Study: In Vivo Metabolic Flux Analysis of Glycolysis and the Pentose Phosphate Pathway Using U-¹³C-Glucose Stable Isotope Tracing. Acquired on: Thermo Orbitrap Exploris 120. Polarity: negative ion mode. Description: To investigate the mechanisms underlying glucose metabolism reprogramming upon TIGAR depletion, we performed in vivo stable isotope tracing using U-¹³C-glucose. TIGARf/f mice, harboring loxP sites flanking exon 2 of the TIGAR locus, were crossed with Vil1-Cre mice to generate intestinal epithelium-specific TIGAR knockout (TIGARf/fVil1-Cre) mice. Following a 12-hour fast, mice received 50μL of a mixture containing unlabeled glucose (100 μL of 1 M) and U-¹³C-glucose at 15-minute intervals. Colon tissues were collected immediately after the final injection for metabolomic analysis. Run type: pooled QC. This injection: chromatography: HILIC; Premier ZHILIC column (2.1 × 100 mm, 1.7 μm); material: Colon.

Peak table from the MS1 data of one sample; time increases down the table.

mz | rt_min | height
575.9584 | 5.79 | 1.3e5
905.0101 | 5.79 | 1.1e5
550.0232 | 5.79 | 9.5e4
562.9066 | 5.79 | 9.3e4
883.9729 | 5.79 | 7.3e4
1002.9863 | 5.79 | 5.4e4
786.9944 | 5.80 | 2.5e5
405.9819 | 5.80 | 1.9e5
673.9351 | 5.80 | 1.5e5
541.0237 | 5.80 | 1.3e5
405.0799 | 5.80 | 1.2e5
444.8889 | 5.80 | 1.0e5
443.0461 | 5.80 | 6.5e4
770.9147 | 5.80 | 5.6e4
503.9593 | 5.80 | 5.1e4
470.0581 | 5.81 | 1.7e5
462.8999 | 5.81 | 1.5e5
560.8768 | 5.81 | 1.1e5
461.9012 | 5.81 | 6.9e4
427.9642 | 5.81 | 4.7e4
443.9375 | 5.81 | 4.3e4
606.0733 | 5.81 | 3.5e4
561.9083 | 5.81 | 3.3e4
711.1045 | 5.82 | 2.2e5
391.0320 | 5.82 | 1.7e5
686.0509 | 5.82 | 8.8e4
408.0458 | 5.82 | 8.5e4
503.0573 | 5.82 | 6.6e4
454.9754 | 5.82 | 5.4e4
756.7589 | 5.82 | 6.2e4
489.8621 | 5.82 | 5.9e4
721.9345 | 5.82 | 4.8e4
512.8420 | 5.82 | 4.8e4
393.8803 | 5.82 | 4.0e4
426.0703 | 5.82 | 3.9e4
577.7524 | 5.82 | 3.7e4
694.9197 | 5.82 | 3.6e4
563.0440 | 5.83 | 2.6e5
392.8829 | 5.83 | 2.2e5
715.9799 | 5.83 | 1.8e5
763.1906 | 5.83 | 1.2e5
532.9041 | 5.83 | 1.2e5
391.8850 | 5.83 | 1.1e5
554.9356 | 5.83 | 9.5e4
574.9611 | 5.83 | 9.5e4
771.9000 | 5.83 | 8.0e4
954.9765 | 5.83 | 6.5e4
582.0738 | 5.83 | 6.2e4
497.1013 | 5.83 | 6.2e4
490.8598 | 5.83 | 5.8e4
400.0411 | 5.83 | 5.5e4
433.9421 | 5.83 | 5.1e4
737.9620 | 5.83 | 4.8e4
422.0236 | 5.83 | 4.8e4
869.8781 | 5.83 | 4.4e4
622.9598 | 5.83 | 4.3e4
596.9798 | 5.83 | 4.2e4
780.0563 | 5.83 | 4.2e4
878.9775 | 5.83 | 3.9e4
631.8792 | 5.83 | 3.8e4
969.8385 | 5.83 | 3.8e4
596.9433 | 5.83 | 3.7e4
434.9271 | 5.84 | 2.7e5
618.0032 | 5.84 | 2.6e5
439.0895 | 5.84 | 2.1e5
856.9990 | 5.84 | 1.7e5
476.9842 | 5.84 | 1.5e5
815.9398 | 5.84 | 1.2e5
998.0191 | 5.84 | 1.1e5
436.9224 | 5.84 | 1.0e5
913.9163 | 5.84 | 9.4e4
623.9584 | 5.84 | 8.5e4
673.9226 | 5.84 | 7.8e4
610.1652 | 5.84 | 6.5e4
420.0212 | 5.84 | 6.5e4
781.0043 | 5.84 | 6.1e4
391.0547 | 5.84 | 5.9e4
438.0931 | 5.84 | 5.0e4
639.9853 | 5.84 | 4.9e4
630.2987 | 5.84 | 3.6e4
845.1063 | 5.85 | 3.4e5
943.0834 | 5.85 | 3.4e5
900.0411 | 5.85 | 3.2e5
806.2326 | 5.85 | 2.9e5
704.0880 | 5.85 | 2.6e5
520.0264 | 5.85 | 2.6e5
1041.0605 | 5.85 | 1.8e5
986.1247 | 5.85 | 1.7e5
563.0689 | 5.85 | 1.6e5
417.9143 | 5.85 | 1.5e5
858.9818 | 5.85 | 1.5e5
422.0496 | 5.85 | 1.4e5
857.9844 | 5.85 | 1.4e5
1000.0021 | 5.85 | 1.2e5
956.9590 | 5.85 | 1.2e5
955.9614 | 5.85 | 1.1e5
999.0052 | 5.85 | 9.5e4
618.9860 | 5.85 | 9.2e4
416.9166 | 5.85 | 9.0e4
716.9644 | 5.85 | 8.5e4
